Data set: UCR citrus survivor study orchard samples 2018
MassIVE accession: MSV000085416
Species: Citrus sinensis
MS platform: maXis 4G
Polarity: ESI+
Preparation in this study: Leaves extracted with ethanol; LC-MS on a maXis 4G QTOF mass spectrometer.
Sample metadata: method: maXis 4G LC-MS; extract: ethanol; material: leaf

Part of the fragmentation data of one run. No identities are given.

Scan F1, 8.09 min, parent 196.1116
(82.9821 26)
(107.0825 26)
(109.1030 27)
(124.9565 21)
(131.0016 100)
(131.0876 40)
(134.9979 21)
(135.1241 22)
(136.0473 28)
(143.0267 41)
(147.0395 22)
(149.0112 94)
(151.1236 21)
(159.1146 26)
(161.0362 91)
(161.1765 28)
(167.0251 25)
(170.0400 45)
(179.0477 59)
(182.0519 38)
(184.0537 21)
(191.0573 46)

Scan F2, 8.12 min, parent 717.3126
(408.1907 5)
(409.2036 21)
(424.2217 7)
(425.2289 5)
(481.2226 5)
(482.2293 5)
(497.2571 16)
(498.2504 5)
(524.2393 7)
(525.2474 7)
(527.2347 6)
(553.2126 5)
(555.2587 12)
(556.2621 15)
(583.2554 6)
(598.2729 9)
(625.2668 9)
(653.2643 8)
(657.2990 5)
(699.3035 26)
(700.3074 16)
(717.3113 100)

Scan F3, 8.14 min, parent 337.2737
(81.0681 26)
(83.0906 10)
(95.0840 23)
(123.1185 11)
(135.1224 7)
(184.0482 9)
(196.1102 17)
(201.0342 8)
(240.2361 8)
(242.1096 16)
(246.8404 11)
(259.0372 8)
(264.2450 10)
(276.1826 8)
(281.0723 8)
(291.1962 15)
(306.0860 9)
(319.2300 8)
(324.1118 8)
(335.2268 8)
(335.2570 10)
(337.2761 100)

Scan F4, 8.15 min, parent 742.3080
(317.1751 8)
(496.1612 12)
(497.1604 6)
(510.1720 8)
(552.1882 7)
(557.2383 7)
(558.2452 7)
(567.2072 11)
(582.2318 12)
(585.2337 38)
(586.2326 23)
(587.2361 14)
(589.2545 6)
(627.2556 10)
(654.2632 13)
(655.2692 9)
(655.3014 14)
(668.2684 11)
(682.2834 15)
(683.2912 15)
(684.3045 11)
(742.3120 100)

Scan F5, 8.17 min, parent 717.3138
(363.1970 10)
(375.2532 11)
(395.1929 6)
(409.2062 12)
(423.2144 7)
(424.2279 7)
(425.2180 6)
(459.2523 8)
(494.2158 6)
(497.2579 12)
(498.2649 6)
(525.2493 6)
(553.2118 7)
(555.2667 18)
(556.2662 13)
(597.2587 6)
(598.2825 7)
(599.2834 6)
(653.2729 6)
(699.2983 29)
(700.3058 9)
(717.3121 100)

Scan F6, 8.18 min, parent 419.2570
(97.1009 7)
(98.9830 8)
(121.1031 4)
(155.0107 41)
(183.0410 100)
(184.0448 10)
(185.0410 3)
(237.2219 13)

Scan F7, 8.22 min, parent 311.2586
(97.1003 11)
(105.0684 4)
(111.0812 13)
(119.0874 4)
(125.1336 6)
(130.0869 4)
(131.0035 4)
(155.1054 4)
(166.0757 4)
(229.0870 7)
(231.1546 4)
(239.1723 4)
(245.1299 4)
(254.3036 4)
(257.0818 5)
(263.0591 4)
(266.0559 5)
(271.0414 4)
(272.0693 5)
(279.0740 5)
(309.1299 5)
(311.2599 100)

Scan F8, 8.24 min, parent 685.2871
(142.0631 20)
(259.0977 22)
(281.0884 15)
(284.1220 17)
(293.1569 26)
(317.1765 16)
(337.0913 19)
(337.2751 17)
(363.2896 20)
(400.1633 15)
(425.1167 15)
(443.7297 16)
(455.2370 29)
(505.2224 20)
(532.1617 20)
(580.2270 16)
(591.2638 43)
(592.2621 38)
(593.2235 17)
(641.2568 16)
(683.2937 34)
(685.2850 100)

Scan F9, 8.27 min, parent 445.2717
(98.9854 20)
(155.0086 35)
(163.1466 10)
(175.0352 6)
(183.0418 100)
(187.0334 6)
(207.1120 6)
(214.0782 8)
(229.0878 8)
(238.1220 6)
(255.1160 7)
(256.1700 7)
(263.2379 13)
(286.0722 6)
(315.1664 6)
(335.2698 7)
(350.8018 7)
(365.3182 6)
(375.2556 7)
(388.0989 6)
(403.1962 6)
(425.3394 10)

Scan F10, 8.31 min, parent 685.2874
(461.2368 14)
(463.2173 11)
(476.2158 11)
(489.2272 13)
(493.2233 39)
(494.2311 10)
(516.2137 23)
(517.2200 12)
(517.2479 10)
(518.2238 10)
(537.2180 11)
(573.2512 16)
(579.2271 36)
(591.2592 81)
(592.2618 36)
(611.2496 15)
(623.2878 44)
(624.2847 16)
(639.2445 13)
(653.2652 11)
(683.3063 13)
(685.2866 100)

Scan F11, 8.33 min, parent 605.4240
(243.1731 5)
(281.0793 3)
(327.1596 2)
(341.3030 2)
(345.2382 13)
(349.0766 2)
(349.1404 36)
(350.1459 7)
(381.2994 5)
(389.1635 2)
(445.1951 2)
(446.2085 3)
(447.2160 3)
(462.2130 2)
(473.1958 2)
(476.2268 2)
(520.2449 2)
(547.2368 3)
(579.2680 3)
(591.2579 2)
(602.3691 2)
(605.4235 100)

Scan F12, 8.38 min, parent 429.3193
(85.1000 9)
(109.1008 11)
(133.1038 8)
(159.0400 8)
(163.1503 15)
(165.0167 10)
(165.0699 9)
(174.9030 7)
(215.1881 9)
(223.0502 9)
(244.1195 7)
(295.1092 8)
(312.3046 7)
(361.3128 9)
(369.2017 8)
(387.0905 8)
(391.3220 8)
(395.2911 9)
(427.2293 8)
(427.3244 10)
(427.3589 9)
(429.3203 100)

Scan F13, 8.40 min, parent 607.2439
(121.0984 5)
(195.1059 5)
(259.1006 6)
(346.2408 9)
(349.1408 100)
(350.1435 18)
(351.1473 5)
(371.1140 4)
(402.1794 5)
(419.1879 6)
(431.1881 5)
(432.1855 5)
(433.2061 6)
(446.2132 6)
(447.1808 5)
(447.2152 11)
(474.1976 7)
(519.2370 8)
(547.2374 7)
(551.2245 5)
(580.2584 5)
(588.4492 5)

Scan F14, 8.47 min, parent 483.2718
(148.9994 7)
(189.0535 5)
(196.1214 7)
(229.0497 6)
(229.0808 7)
(232.0878 4)
(244.0922 5)
(250.1604 4)
(251.0673 6)
(252.0717 7)
(252.1781 6)
(259.0951 9)
(319.2213 27)
(347.1171 4)
(377.6521 6)
(425.2312 4)
(436.1568 5)
(444.2195 4)
(471.6513 5)
(480.3588 4)
(481.3580 18)
(483.2745 100)

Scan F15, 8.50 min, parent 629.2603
(264.1526 4)
(410.2019 4)
(437.2010 5)
(455.2460 4)
(465.2244 4)
(481.2701 5)
(482.2298 5)
(483.2388 8)
(484.2400 4)
(497.2553 7)
(498.2598 4)
(499.2630 4)
(525.2488 11)
(526.2560 6)
(543.2619 3)
(553.2435 5)
(585.2731 38)
(586.2731 16)
(587.2712 6)
(626.2688 4)
(627.2790 9)
(629.2614 100)

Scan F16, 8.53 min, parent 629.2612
(313.2720 17)
(316.0821 12)
(366.1741 12)
(423.2173 12)
(462.2092 15)
(481.2218 12)
(502.2220 12)
(510.2264 12)
(525.2130 20)
(538.2166 14)
(543.2668 12)
(581.2446 19)
(583.2509 12)
(585.2837 31)
(586.2787 13)
(608.2536 18)
(611.2962 13)
(625.2514 27)
(626.2634 71)
(627.2480 21)
(627.2789 21)
(629.2631 100)

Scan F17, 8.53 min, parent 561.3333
(107.0449 5)
(230.9341 5)
(231.1070 6)
(250.1615 7)
(267.1047 5)
(268.1473 5)
(279.1656 5)
(297.0976 5)
(340.1068 7)
(355.1812 5)
(380.0401 5)
(387.0320 6)
(429.7764 5)
(431.2706 5)
(445.1420 5)
(446.6934 5)
(447.7533 5)
(454.1456 8)
(487.7637 6)
(504.2436 6)
(543.3655 5)
(561.3318 100)

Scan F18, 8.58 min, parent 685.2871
(432.2106 12)
(447.2203 11)
(460.2178 11)
(474.2406 18)
(475.2388 16)
(476.2507 12)
(482.2336 14)
(489.1902 12)
(501.2325 18)
(503.2424 28)
(518.1953 20)
(519.2360 29)
(547.2339 40)
(548.2383 27)
(569.2364 15)
(591.2242 72)
(592.2265 20)
(593.2715 15)
(637.2663 70)
(638.2687 26)
(683.3069 98)
(685.2834 100)

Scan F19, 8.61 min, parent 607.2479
(349.1405 64)
(350.1460 10)
(377.2693 11)
(378.2680 5)
(389.1861 4)
(405.2120 6)
(417.2125 4)
(431.1808 6)
(445.2010 5)
(446.2122 12)
(447.2135 11)
(474.1994 6)
(475.2134 4)
(491.2178 4)
(519.2386 10)
(520.2474 7)
(547.2301 9)
(548.2429 7)
(579.2615 13)
(580.2557 5)
(591.2583 4)
(607.2533 100)

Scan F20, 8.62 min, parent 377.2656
(83.0837 4)
(111.0203 4)
(159.1183 4)
(183.0729 3)
(185.1449 4)
(210.0909 3)
(217.1187 6)
(240.0615 3)
(243.0650 3)
(254.0788 19)
(257.0789 7)
(265.0772 3)
(271.0905 4)
(313.1436 4)
(319.1919 5)
(333.1090 4)
(337.1312 4)
(343.0551 3)
(375.1143 4)
(375.2355 4)
(375.2823 7)
(377.2688 100)

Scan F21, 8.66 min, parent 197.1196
(95.0864 22)
(96.0802 17)
(98.9764 26)
(105.0504 10)
(112.9377 11)
(130.9710 10)
(130.9996 100)
(133.0293 11)
(133.0791 10)
(134.9961 12)
(135.1149 19)
(149.0133 90)
(149.1353 16)
(150.0247 11)
(159.0807 13)
(167.0202 10)
(170.0462 14)
(175.1441 22)
(179.1471 19)
(182.0554 24)
(185.0330 12)
(194.0491 12)

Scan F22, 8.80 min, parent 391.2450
(89.0613 2)
(95.0472 2)
(143.0822 2)
(171.1161 2)
(181.1256 2)
(184.1213 2)
(185.1013 2)
(191.1046 2)
(259.1514 2)
(313.0796 2)
(323.1521 2)
(323.2074 3)
(349.1385 13)
(350.1406 2)
(351.1559 2)
(357.0965 2)
(374.0936 2)
(375.2692 2)
(389.1249 11)
(389.2553 2)
(389.3047 4)
(391.2440 100)

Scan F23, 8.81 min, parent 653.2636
(209.1543 10)
(391.2487 22)
(465.1927 10)
(467.2404 14)
(479.2169 10)
(480.2077 17)
(483.2513 10)
(484.2443 10)
(511.2349 19)
(517.2189 15)
(551.2355 16)
(552.2307 22)
(553.2496 20)
(579.2338 14)
(585.2604 11)
(608.2590 12)
(613.2630 28)
(619.2515 10)
(622.2865 12)
(633.2666 12)
(651.2862 15)
(653.2634 100)

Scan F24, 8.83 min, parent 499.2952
(137.0555 11)
(183.0433 6)
(205.0848 9)
(224.0964 6)
(238.0960 7)
(239.1142 6)
(266.1159 7)
(282.1143 18)
(290.1054 6)
(295.1152 6)
(305.1583 6)
(313.2827 6)
(338.1809 14)
(371.0960 6)
(379.1889 7)
(386.2062 7)
(443.2516 11)
(482.3471 9)
(497.2383 8)
(497.3141 11)
(497.3569 56)
(499.2987 100)

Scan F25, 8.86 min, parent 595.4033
(317.1799 100)
(318.1841 20)
(319.1785 4)
(335.1902 67)
(336.1934 18)
(339.1761 7)

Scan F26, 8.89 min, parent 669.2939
(345.2394 11)
(349.1413 9)
(411.0977 9)
(421.2353 8)
(447.2137 8)
(453.1752 9)
(460.2074 8)
(473.2272 10)
(491.2028 9)
(499.2074 16)
(503.2073 12)
(518.2272 18)
(527.2036 11)
(555.2057 11)
(564.2392 12)
(579.2328 8)
(605.2324 12)
(623.2534 100)
(624.2530 82)
(625.2560 19)
(666.3044 10)
(669.2976 15)

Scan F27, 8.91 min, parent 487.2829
(109.1025 5)
(135.1158 7)
(148.9962 30)
(229.0888 5)
(233.1698 3)
(240.1070 4)
(259.0985 7)
(263.0469 13)
(281.7445 4)
(319.1100 12)
(320.1122 5)
(339.2924 15)
(375.1767 20)
(376.1654 4)
(428.2394 4)
(431.2368 22)
(432.2442 5)
(449.2423 7)
(485.1173 3)
(485.2602 5)
(485.3289 6)
(487.2812 100)

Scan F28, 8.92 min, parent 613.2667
(281.0818 8)
(339.1655 7)
(367.1887 7)
(390.1847 8)
(420.1999 11)
(441.2332 9)
(447.2107 8)
(448.2130 8)
(469.2238 13)
(477.2234 9)
(482.2226 8)
(485.2531 7)
(527.2720 12)
(532.2551 14)
(549.2535 8)
(550.2507 13)
(569.2773 11)
(571.2507 37)
(572.2578 23)
(610.2704 100)
(611.2830 23)
(613.2664 95)

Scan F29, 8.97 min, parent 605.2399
(81.0309 6)
(345.2415 8)
(349.1423 46)
(401.1187 7)
(433.1991 7)
(447.2149 8)
(448.2234 6)
(459.2144 8)
(461.1949 9)
(461.2279 9)
(473.2344 7)
(501.2285 22)
(519.2389 9)
(521.2154 6)
(531.2327 14)
(532.2450 6)
(545.2159 9)
(546.2198 6)
(547.2383 12)
(549.2515 10)
(603.3810 6)
(605.2408 100)

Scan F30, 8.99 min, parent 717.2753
(400.1550 49)
(427.1817 28)
(428.1816 40)
(455.1766 63)
(456.1692 39)
(457.1669 36)
(467.1338 36)
(483.1739 28)
(496.1690 27)
(527.1604 48)
(534.2354 24)
(557.2355 78)
(558.2470 55)
(585.2349 71)
(586.2397 33)
(587.2365 38)
(629.2656 27)
(630.2620 51)
(643.2388 27)
(671.2334 39)
(672.2263 26)
(717.2709 100)

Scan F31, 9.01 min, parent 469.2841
(111.1113 13)
(119.0888 9)
(139.0520 11)
(180.0896 16)
(181.0896 35)
(182.0986 36)
(183.1044 11)
(196.1111 41)
(252.1020 11)
(252.1743 100)
(253.1794 16)
(308.1571 12)
(339.2993 16)
(340.2873 26)
(369.2039 9)
(381.1948 10)
(413.1227 12)
(413.2228 63)
(451.3126 9)
(467.3040 21)
(467.3563 14)
(469.2842 52)

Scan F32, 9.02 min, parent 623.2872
(407.2249 9)
(433.2007 13)
(447.1815 10)
(449.2325 8)
(461.2046 11)
(463.2089 12)
(475.2156 32)
(476.2202 8)
(477.2280 31)
(478.2309 14)
(489.2285 16)
(493.2193 8)
(507.2415 10)
(537.2834 8)
(550.2564 100)
(551.2622 52)
(552.2656 16)
(555.2979 27)
(579.2941 38)
(580.3061 21)
(621.2676 19)
(623.2886 97)

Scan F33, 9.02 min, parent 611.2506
(349.1414 11)
(350.1416 12)
(409.2029 7)
(420.2326 8)
(432.1945 7)
(433.1996 7)
(437.2262 7)
(447.2130 16)
(475.2051 12)
(476.2105 9)
(479.2057 8)
(494.2361 9)
(520.2430 12)
(535.2356 7)
(547.2358 8)
(548.2373 52)
(569.2392 39)
(570.2451 14)
(580.2700 10)
(608.2567 100)
(609.2651 32)
(611.2478 47)

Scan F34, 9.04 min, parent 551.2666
(252.1765 3)
(379.1907 3)
(392.1938 3)
(405.2047 3)
(407.2184 2)
(408.1387 3)
(421.2329 5)
(432.2173 2)
(433.2044 5)
(435.2184 4)
(446.1491 3)
(447.2212 3)
(449.2300 2)
(460.2230 3)
(463.2097 5)
(494.2615 4)
(503.2488 3)
(521.2581 2)
(523.2690 4)
(533.2586 6)
(549.2470 33)
(551.2674 100)

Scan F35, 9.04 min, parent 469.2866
(125.0637 6)
(156.0820 5)
(168.0778 5)
(180.0802 6)
(181.0865 23)
(182.0873 7)
(183.1000 7)
(196.1140 33)
(198.1206 8)
(233.1537 5)
(234.1211 5)
(252.1750 100)
(253.1774 14)
(331.0941 5)
(354.1788 5)
(357.1575 4)
(368.3673 7)
(413.2235 41)
(414.2242 13)
(435.3288 5)
(453.3350 15)
(469.2865 43)

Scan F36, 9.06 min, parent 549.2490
(374.1489 3)
(389.1784 4)
(390.1733 3)
(392.1970 9)
(405.2104 11)
(406.2103 4)
(417.2037 4)
(420.2260 4)
(421.2457 7)
(433.2052 7)
(434.2061 6)
(435.2126 4)
(446.6505 6)
(447.2258 4)
(449.2388 3)
(461.1949 8)
(476.2193 3)
(504.2440 3)
(521.2573 13)
(522.2612 7)
(533.2549 5)
(549.2497 100)

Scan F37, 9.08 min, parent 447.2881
(105.0690 19)
(112.0291 20)
(115.0739 19)
(119.0814 19)
(121.0996 21)
(153.0890 22)
(155.0110 100)
(156.0185 19)
(168.0587 18)
(177.1290 18)
(183.0425 75)
(184.0445 17)
(184.1097 28)
(204.1804 17)
(207.1426 19)
(237.1113 32)
(259.2002 19)
(335.1269 26)
(409.3499 19)
(427.1413 18)
(427.3771 19)
(445.2979 24)

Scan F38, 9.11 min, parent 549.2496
(268.1660 6)
(378.1795 3)
(391.1883 7)
(392.1967 3)
(393.2025 4)
(405.2049 9)
(420.2238 3)
(421.2339 5)
(422.2323 4)
(433.1985 10)
(434.2045 3)
(476.2228 7)
(493.2593 4)
(494.2715 6)
(503.2394 7)
(521.2504 19)
(522.2540 5)
(523.2569 4)
(546.3351 3)
(546.3749 3)
(547.2150 3)
(549.2497 100)

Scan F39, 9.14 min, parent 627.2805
(203.1181 6)
(259.1060 7)
(343.1060 6)
(350.1673 6)
(353.1833 7)
(410.1955 6)
(460.7469 6)
(483.2639 6)
(484.2005 8)
(503.2592 6)
(511.2396 8)
(511.2795 6)
(541.2774 14)
(583.2998 7)
(584.2714 8)
(585.2681 41)
(586.2736 24)
(608.2532 11)
(613.3752 6)
(624.2540 13)
(625.2686 23)
(627.2793 100)

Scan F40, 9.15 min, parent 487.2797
(81.0692 13)
(98.0741 6)
(129.0968 8)
(148.9970 8)
(159.1225 8)
(186.1320 6)
(191.0292 6)
(224.1070 6)
(229.0878 12)
(239.0578 7)
(259.0969 23)
(259.9588 8)
(262.0452 8)
(285.1799 6)
(317.1870 6)
(332.1160 6)
(339.2959 10)
(379.2919 14)
(485.1110 9)
(485.2318 8)
(485.3593 47)
(487.2826 100)

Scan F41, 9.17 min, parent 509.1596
(85.1013 5)
(211.0503 6)
(222.1243 7)
(251.0734 19)
(252.0717 8)
(258.1616 8)
(271.0855 8)
(280.1523 5)
(281.0784 100)
(282.0825 17)
(284.1206 6)
(299.0878 17)
(346.1173 5)
(391.1795 5)
(416.2202 5)
(418.1511 5)
(429.2884 5)
(463.2311 6)
(464.1821 5)
(465.3297 6)
(506.4136 7)
(507.4127 7)

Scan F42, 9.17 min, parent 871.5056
(121.1059 4)
(240.8338 4)
(252.0896 4)
(303.0575 4)
(525.2289 6)
(547.3160 4)
(553.2198 32)
(554.2247 8)
(586.2189 4)
(588.1782 4)
(615.2594 21)
(616.2576 8)
(621.2790 4)
(643.2529 12)
(647.4825 4)
(659.3583 4)
(709.4476 6)
(710.4502 5)
(868.3340 7)
(868.5955 5)
(869.2914 4)
(871.5018 100)

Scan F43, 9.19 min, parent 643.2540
(165.0551 4)
(227.1316 4)
(291.1151 4)
(431.1891 5)
(524.2139 8)
(525.2241 14)
(526.2424 5)
(530.1709 5)
(538.1920 4)
(540.2350 4)
(553.2216 100)
(554.2211 22)
(555.2230 5)
(583.2718 5)
(597.2034 6)
(599.2687 6)
(614.1750 6)
(621.2650 8)
(626.4509 4)
(641.2794 6)
(641.3280 5)
(643.2557 36)

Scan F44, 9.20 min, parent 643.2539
(200.1003 5)
(239.1237 4)
(307.1674 5)
(353.1919 4)
(385.2045 4)
(419.1303 4)
(525.2295 14)
(547.2343 4)
(553.2190 100)
(554.2272 27)
(555.1780 6)
(555.2331 6)
(580.2974 4)
(585.1802 14)
(586.1842 5)
(597.2095 6)
(597.2557 6)
(598.2148 7)
(621.2701 9)
(622.2767 8)
(623.2618 5)
(643.2579 62)

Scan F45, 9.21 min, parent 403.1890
(110.1022 9)
(129.0672 7)
(145.0961 7)
(165.0706 8)
(194.2066 7)
(219.0707 8)
(220.1033 8)
(259.0958 10)
(306.1210 8)
(329.0719 7)
(334.1186 36)
(335.1279 89)
(336.0320 8)
(336.1335 18)
(343.2079 8)
(355.2208 8)
(357.0650 8)
(364.1475 9)
(373.0882 29)
(391.1007 8)
(401.2602 11)
(403.1902 100)

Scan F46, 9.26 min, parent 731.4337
(182.9923 1)
(239.0916 1)
(292.1543 1)
(304.1155 1)
(409.1959 2)
(453.2118 8)
(454.2134 3)
(471.3436 2)
(511.2646 1)
(519.2918 7)
(520.3000 3)
(526.2861 1)
(582.2466 1)
(585.2898 1)
(609.2753 1)
(609.3163 1)
(669.2809 1)
(685.2852 1)
(711.2615 1)
(713.3168 3)
(728.4265 1)
(731.4370 100)

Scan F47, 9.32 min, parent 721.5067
(123.1145 1)
(133.0916 1)
(147.1177 1)
(206.7826 1)
(207.1376 3)
(226.0915 1)
(261.2195 1)
(281.1210 1)
(281.1767 4)
(282.1803 1)
(335.2589 4)
(336.2599 2)
(445.1635 1)
(467.3448 1)
(477.2267 2)
(519.1713 1)
(533.2684 1)
(541.3878 9)
(542.3877 2)
(719.2922 1)
(719.4712 1)
(721.5091 100)

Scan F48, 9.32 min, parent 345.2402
(125.0556 10)
(127.0292 6)
(131.0015 6)
(139.1102 9)
(143.0346 4)
(143.0698 7)
(153.0163 7)
(203.0513 6)
(217.0172 6)
(243.1637 9)
(244.0798 7)
(259.0949 5)
(260.1256 6)
(285.1147 5)
(297.0683 6)
(303.0537 6)
(305.0282 6)
(310.2946 5)
(323.1238 6)
(325.6977 7)
(332.6975 6)
(345.2421 100)

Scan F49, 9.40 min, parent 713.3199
(147.0406 28)
(149.0638 27)
(204.0423 31)
(231.8950 30)
(247.0954 30)
(259.0997 33)
(308.1677 30)
(403.1822 41)
(461.2356 51)
(496.2125 27)
(536.3032 31)
(544.2107 69)
(545.2487 36)
(627.2911 30)
(663.2819 93)
(664.2895 78)
(665.2746 30)
(667.2961 34)
(669.2982 40)
(670.2906 28)
(696.2977 37)
(713.3163 100)

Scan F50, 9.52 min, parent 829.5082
(117.0731 2)
(313.2874 3)
(333.1954 2)
(334.2124 2)
(335.2572 2)
(465.2102 3)
(481.2268 2)
(487.1768 2)
(489.2981 2)
(518.8251 2)
(519.2940 14)
(551.2850 8)
(552.2749 4)
(553.2962 2)
(587.2037 2)
(607.2789 3)
(609.2673 5)
(610.2471 2)
(743.4267 3)
(743.4806 2)
(825.9630 2)
(829.5079 100)

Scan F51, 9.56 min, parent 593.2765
(287.0551 5)
(349.1389 11)
(387.1592 4)
(393.2104 5)
(416.1882 6)
(419.2304 6)
(431.1794 6)
(445.2009 7)
(445.2424 5)
(473.2240 5)
(474.2136 7)
(475.2134 14)
(477.2364 4)
(480.2410 4)
(531.2220 4)
(547.2277 4)
(565.2773 4)
(566.2909 4)
(575.2686 27)
(576.2700 9)
(591.2629 32)
(593.2796 100)

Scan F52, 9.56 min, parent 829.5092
(123.0824 4)
(128.9826 4)
(148.0031 4)
(153.0505 5)
(173.0936 3)
(201.1339 3)
(259.0994 5)
(290.9982 4)
(321.2705 4)
(398.1771 4)
(398.2198 4)
(424.2866 3)
(443.1539 4)
(501.3556 10)
(502.3558 11)
(519.2972 5)
(551.2797 8)
(560.2768 5)
(575.2984 6)
(607.2244 4)
(827.3619 4)
(829.5114 100)

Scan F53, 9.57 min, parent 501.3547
(137.0547 3)
(175.1569 3)
(177.1531 4)
(205.1552 4)
(207.0634 8)
(208.0660 6)
(219.0649 5)
(220.0686 4)
(229.0840 6)
(237.1912 4)
(259.0944 18)
(340.0887 3)
(383.3324 4)
(387.2636 4)
(446.2280 4)
(453.0478 5)
(457.3616 6)
(495.3354 5)
(499.2494 5)
(499.3346 5)
(499.3738 5)
(501.3547 100)

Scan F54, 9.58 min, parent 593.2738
(95.0752 9)
(123.0455 12)
(125.0568 9)
(197.1165 14)
(223.0924 9)
(237.1165 9)
(265.0868 12)
(301.0877 9)
(333.2689 9)
(344.2775 9)
(349.1418 21)
(361.0605 10)
(417.2043 10)
(445.2055 16)
(475.2121 9)
(480.2481 20)
(567.1668 9)
(575.2650 19)
(591.2614 100)
(591.3256 14)
(591.3918 11)
(593.2773 92)

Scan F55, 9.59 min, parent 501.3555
(81.0698 7)
(90.9776 9)
(124.0397 12)
(137.0647 8)
(141.0226 9)
(165.0930 7)
(175.1517 8)
(189.1738 13)
(191.1079 7)
(217.0234 9)
(233.1866 8)
(259.1001 10)
(381.0620 12)
(424.2183 9)
(463.3661 9)
(483.3779 8)
(498.2842 7)
(498.3586 7)
(499.2271 8)
(499.3289 19)
(499.3646 8)
(501.3614 100)

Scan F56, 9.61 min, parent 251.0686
(80.9472 10)
(90.9741 12)
(123.1172 7)
(136.0546 20)
(150.0338 11)
(167.0843 11)
(179.0798 8)
(196.1084 14)
(197.0747 13)
(215.1364 15)
(225.0473 10)
(225.1004 7)
(227.0808 18)
(229.0891 14)
(234.1289 10)
(251.0694 100)

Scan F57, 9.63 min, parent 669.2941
(125.0569 28)
(293.1279 28)
(328.1489 30)
(345.2398 51)
(349.1389 31)
(416.1749 26)
(441.2313 33)
(473.2042 22)
(475.2150 22)
(519.2532 25)
(535.2455 29)
(536.2374 27)
(547.2366 25)
(621.2703 100)
(622.2980 26)
(623.2559 27)
(624.2687 29)
(636.2831 34)
(637.2933 22)
(666.2990 22)
(667.2704 56)
(669.2902 90)

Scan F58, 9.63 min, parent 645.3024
(123.0420 31)
(177.0614 25)
(227.1827 21)
(229.0793 22)
(331.2138 37)
(337.2110 23)
(349.1517 34)
(369.1367 24)
(398.0947 33)
(432.1867 23)
(441.1098 28)
(442.1883 29)
(447.1817 20)
(473.1855 30)
(490.2213 28)
(615.2712 27)
(625.3969 23)
(641.3959 24)
(642.3739 62)
(643.3721 24)
(643.4164 44)
(645.2997 100)

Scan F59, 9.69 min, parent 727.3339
(515.1536 11)
(517.2272 20)
(533.2132 11)
(544.2145 58)
(545.2335 26)
(561.2343 14)
(573.2436 11)
(575.2605 11)
(588.2036 11)
(588.2467 22)
(589.2437 19)
(599.5079 32)
(617.2388 11)
(617.2714 15)
(645.2681 13)
(646.2690 15)
(663.2812 58)
(664.2832 29)
(682.2916 17)
(709.3362 15)
(710.3267 15)
(727.3362 100)

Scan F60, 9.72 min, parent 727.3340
(133.0998 14)
(179.0364 14)
(195.1093 14)
(349.1406 15)
(430.1837 18)
(458.1823 19)
(475.2145 17)
(487.1807 23)
(501.3654 23)
(515.2018 18)
(544.2047 20)
(569.4326 14)
(579.2162 14)
(579.2582 14)
(599.5043 29)
(607.2406 15)
(663.2853 27)
(664.2919 24)
(665.2950 18)
(709.3389 14)
(725.4694 14)
(727.3345 100)

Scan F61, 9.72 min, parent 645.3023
(185.1084 12)
(237.1003 13)
(274.2711 12)
(285.1255 14)
(313.0891 12)
(335.2593 14)
(398.1000 23)
(423.2092 14)
(441.1065 14)
(463.2147 12)
(539.2410 13)
(582.2363 13)
(582.2612 14)
(586.7585 14)
(605.3072 18)
(631.4827 13)
(642.2957 34)
(642.3752 64)
(643.2618 38)
(643.3058 20)
(643.3809 16)
(645.3058 100)

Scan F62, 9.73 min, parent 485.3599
(130.8520 4)
(147.0451 3)
(149.1364 3)
(159.1155 3)
(169.0158 3)
(187.1359 3)
(214.1227 3)
(229.0537 3)
(229.0832 3)
(235.0764 3)
(243.0907 3)
(259.0992 8)
(346.2419 3)
(371.2033 5)
(373.2183 3)
(388.0667 3)
(391.8831 3)
(420.2919 3)
(447.2631 4)
(482.3650 4)
(483.3720 9)
(485.3613 100)

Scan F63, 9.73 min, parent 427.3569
(83.0498 22)
(97.1005 27)
(110.1030 31)
(123.0421 24)
(124.1324 22)
(145.0988 22)
(165.0901 100)
(179.1427 30)
(181.1252 17)
(189.1629 17)
(191.1047 29)
(203.1815 19)
(205.1582 31)
(217.1043 17)
(271.2535 19)
(275.1993 27)
(345.2356 19)
(409.3523 23)
(425.1937 19)
(425.2716 17)
(425.3795 24)
(427.3530 75)
